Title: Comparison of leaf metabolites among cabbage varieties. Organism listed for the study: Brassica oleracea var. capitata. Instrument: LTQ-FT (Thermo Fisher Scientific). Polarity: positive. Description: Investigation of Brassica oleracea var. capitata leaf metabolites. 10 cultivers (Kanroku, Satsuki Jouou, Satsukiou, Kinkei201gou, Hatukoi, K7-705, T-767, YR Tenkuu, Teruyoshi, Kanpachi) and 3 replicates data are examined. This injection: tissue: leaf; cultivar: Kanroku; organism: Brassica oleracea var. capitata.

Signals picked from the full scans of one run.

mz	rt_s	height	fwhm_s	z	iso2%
608.276	277	1.3e4	7	-	-
306.980	277	9.0e3	9	-	-
1361.214	277	7.7e3	11	2	-
1115.021	277	7.6e3	18	-	-
308.978	277	7.6e3	11	-	-
1218.524	277	6.1e3	13	-	-
818.872	277	5.7e3	11	-	-
378.027	277	5.4e3	26	-	-
645.267	277	4.9e3	13	-	-
1122.554	277	4.7e3	7	2	-
1253.536	277	4.6e3	25	-	-
235.184	278	7.9e3	11	-	-
1101.555	278	6.9e3	10	1	-
1220.570	278	6.0e3	21	-	-
625.250	280	4.7e3	19	-	-
236.184	285	2.3e4	12	-	-
1101.616	285	1.0e4	13	-	-
818.898	285	6.1e3	13	-	-
311.992	300	1.2e4	11	-	-
379.038	300	7.0e3	14	-	-
609.229	300	6.3e3	17	-	-
309.985	300	6.0e3	11	-	-
382.030	300	4.4e3	12	-	-
626.279	302	7.7e3	24	-	-
818.399	302	5.9e3	19	-	-
1233.551	302	5.4e3	9	-	-
269.948	304	7.2e3	13	-	-
810.939	307	3.4e4	15	1	-
540.613	307	3.3e4	8	3	-
235.183	307	2.9e4	8	-	-
810.340	307	2.7e4	8	2	-
810.455	307	1.8e4	15	1	-
811.441	307	1.6e4	8	-	-
811.901	307	1.2e4	8	-	-
235.185	307	6.6e3	18	-	-
235.183	320	2.9e4	8	-	-
810.338	320	2.9e4	8	2	-
540.948	320	2.3e4	8	-	-
834.913	320	1.4e4	8	-	-
610.241	320	8.9e3	15	-	-
829.893	320	7.0e3	15	-	-
378.040	320	6.7e3	24	-	-
236.185	323	2.1e4	10	-	-
1360.764	329	3.7e4	7	2	-
1114.556	329	2.9e4	7	2	-
312.998	329	2.8e4	7	-	-
834.410	329	2.5e4	7	-	-
612.290	329	2.3e4	7	-	-
641.272	329	2.1e4	7	-	-
609.230	329	1.9e4	7	-	-
1102.637	329	1.7e4	17	1	-
579.271	329	1.6e4	7	-	-
269.948	329	1.5e4	7	-	-
309.986	329	1.5e4	7	-	-
1080.558	329	1.4e4	7	3	-
313.992	329	1.1e4	7	-	-
829.391	329	1.1e4	12	-	-
818.899	329	1.1e4	13	-	-
1102.776	329	7.8e3	13	1	-
608.275	329	7.4e3	7	-	-
235.173	329	7.2e3	15	-	-
312.001	329	5.7e3	9	-	-
1218.521	329	5.1e3	17	-	-
308.978	329	4.9e3	13	-	-
1114.988	329	4.7e3	9	-	-
821.861	329	4.5e3	21	-	-
312.998	340	1.1e4	16	-	-
818.898	340	6.6e3	7	-	-
269.947	340	6.2e3	14	-	-
821.892	340	4.7e3	7	-	-
267.951	356	4.2e4	13	-	-
265.954	356	3.9e4	9	-	-
818.915	356	2.8e4	13	2	-
818.397	356	1.5e4	7	-	-
810.455	356	1.4e4	16	2	-
376.034	356	1.4e4	13	-	-
311.987	356	1.2e4	20	-	-
1362.766	356	1.1e4	16	-	-
269.948	356	8.4e3	14	-	-
1102.618	356	8.3e3	16	-	-
818.368	356	7.7e3	9	2	-
223.530	356	6.8e3	13	-	-
611.263	356	6.8e3	16	-	-
236.180	356	6.7e3	7	-	-
265.949	356	6.3e3	9	-	-
313.992	356	6.1e3	30	-	-
570.326	356	5.6e3	9	-	-
267.946	356	5.4e3	19	-	-
821.390	356	4.9e3	9	-	-
312.991	356	4.4e3	11	-	-
1123.050	356	4.4e3	13	-	-
236.184	363	3.2e4	9	-	-
311.988	365	5.9e3	11	-	-
265.954	367	2.7e4	8	-	-
810.839	368	1.6e4	7	-	-
235.184	368	1.2e4	7	-	-
380.024	370	1.1e4	12	-	-
519.160	372	1.9e4	4	-	-
382.082	372	1.9e4	10	-	-
147.076	373	2.6e4	15	-	-
342.139	373	2.5e4	13	-	-
289.092	373	2.0e4	10	-	-
385.145	373	1.8e4	7	-	-
1189.434	379	3.1e4	7	-	-
377.041	379	2.9e4	11	-	-
174.076	379	2.0e4	8	-	-
365.104	382	2.4e4	10	-	-
836.252	382	8.5e3	15	-	-
276.114	383	4.9e4	8	-	-
381.070	383	4.1e4	20	-	-
343.123	383	3.9e4	6	-	-
836.269	383	3.9e4	15	-	-
476.160	383	3.2e4	12	-	-
723.162	383	2.2e4	17	-	-
707.221	385	4.1e4	17	-	-
378.031	385	3.8e4	24	-	-
738.150	385	1.8e4	12	-	-
494.162	385	1.2e4	9	-	-
382.082	386	4.9e4	11	-	-
543.132	386	4.6e4	9	-	-
505.176	386	3.9e4	9	-	-
652.229	386	3.7e4	11	-	-
487.165	386	3.6e4	9	-	-
458.173	386	3.1e4	7	-	-
383.077	386	1.9e4	20	-	-
223.526	386	1.8e4	11	-	-
1101.616	386	1.1e4	28	-	-
723.212	386	1.1e4	22	-	-
490.170	388	4.8e4	15	-	-
702.235	388	4.7e4	14	-	-
783.216	388	3.4e4	17	-	-
523.186	388	2.5e4	9	-	-
379.038	388	2.4e4	15	1	-
1044.315	388	2.1e4	9	-	-
836.226	388	8.1e3	17	-	-
432.171	391	2.8e4	13	-	-
723.181	391	1.9e4	12	-	-
494.147	391	1.8e4	27	-	-
489.177	391	1.0e4	23	-	-
1188.424	392	4.9e4	10	-	-
249.206	392	3.5e4	17	-	-
965.331	392	2.9e4	8	-	-
365.105	392	2.6e4	15	-	-
475.176	394	4.3e4	18	-	-
222.097	394	2.3e4	14	-	-
504.207	394	2.2e4	8	-	-
264.076	394	1.3e4	15	-	-
381.035	396	1.9e4	31	-	-
263.015	398	4.6e4	16	-	-
266.232	398	3.0e4	17	-	-
236.184	398	2.6e4	14	-	-
249.206	400	2.9e4	23	-	-
147.076	402	2.4e4	16	-	-
376.029	403	4.4e4	33	1	-
810.398	403	2.6e4	10	-	-
810.373	403	2.2e4	16	2	-
263.012	403	1.6e4	11	-	-
1139.651	405	4.6e4	17	1	-
242.077	405	4.2e4	7	-	-
611.287	407	2.4e4	23	-	-
610.259	407	1.6e4	17	-	-
469.354	407	1.2e4	7	-	-
610.211	407	1.0e4	11	-	-
376.046	407	8.6e3	33	-	-
379.038	408	3.8e4	22	-	-
540.612	408	2.5e4	9	-	-
609.302	408	1.7e4	324	-	-
294.264	408	1.5e4	10	-	-
811.401	408	1.5e4	11	-	-
242.083	408	1.4e4	13	-	-
195.087	408	7.7e3	23	-	-
249.201	408	6.2e3	8	-	-
377.041	410	4.5e4	10	-	-
1495.764	416	4.5e4	28	-	-
223.526	416	3.7e4	14	-	-
1103.700	416	3.0e4	31	-	-
236.183	416	3.0e4	19	-	-
377.068	420	3.0e4	9	-	-
235.176	424	3.2e4	92	-	-
266.232	424	2.1e4	10	-	-
380.022	424	1.9e4	27	-	-
147.076	429	1.3e4	19	-	-
1102.618	429	8.1e3	19	-	-
1146.751	434	1.6e4	34	-	-
378.026	436	4.6e4	292	-	-
266.232	436	3.7e4	12	-	-
236.184	436	3.2e4	12	-	-
294.264	436	1.7e4	22	-	-
1139.650	438	3.9e4	31	-	-
1123.676	438	1.8e4	18	-	-
198.185	438	1.3e4	17	-	-
360.150	443	4.3e4	33	-	-
539.629	443	1.4e4	28	-	-
236.184	445	3.8e4	28	-	-
610.211	447	1.6e4	45	-	-
1124.679	447	1.4e4	26	-	-
378.039	451	3.3e4	85	-	-
381.035	451	1.9e4	65	-	-
1495.796	451	1.4e4	250	-	-
382.028	451	1.3e4	11	-	-
